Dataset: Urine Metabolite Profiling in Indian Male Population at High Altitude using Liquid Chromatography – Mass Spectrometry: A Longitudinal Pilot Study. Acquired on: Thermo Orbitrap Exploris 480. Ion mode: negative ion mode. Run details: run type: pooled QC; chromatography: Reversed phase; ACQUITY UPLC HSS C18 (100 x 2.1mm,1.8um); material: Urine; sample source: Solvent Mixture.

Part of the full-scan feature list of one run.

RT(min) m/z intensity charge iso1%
6.74 837.373 5.3e6 - -
6.74 323.058 5.1e6 - -
6.74 831.326 5.0e6 - -
6.74 847.357 4.7e6 - -
6.74 791.367 4.6e6 - -
6.74 527.211 4.1e6 - -
6.74 275.022 3.6e6 - -
6.74 801.315 3.1e6 - -
6.74 731.310 2.7e6 - -
6.74 721.326 2.6e6 - -
6.74 777.351 2.6e6 - -
6.76 433.206 1.8e7 1 23
6.76 540.210 1.5e7 1 29
6.76 491.190 1.4e7 1 35
6.76 481.242 9.6e6 - -
6.76 751.337 8.5e6 - -
6.76 437.144 8.4e6 - -
6.76 691.316 8.3e6 - -
6.76 248.989 5.3e6 - -
6.76 707.311 5.3e6 - -
6.76 795.326 4.3e6 - -
6.76 791.331 4.2e6 - -
6.76 441.138 3.9e6 - -
6.76 224.061 3.8e6 - -
6.76 259.063 3.5e6 - -
6.76 839.294 2.8e6 - -
6.76 317.196 2.5e6 - -
6.77 515.205 1.9e7 - -
6.77 655.306 1.7e7 - -
6.77 226.389 9.4e6 - -
6.77 715.363 8.9e6 - -
6.77 473.201 8.4e6 - -
6.77 137.024 7.5e6 - -
6.77 645.322 7.0e6 - -
6.77 528.189 6.5e6 - -
6.77 572.251 6.2e6 - -
6.77 631.342 5.9e6 - -
6.77 435.222 5.7e6 - -
6.77 447.091 5.5e6 - -
6.77 253.034 4.5e6 - -
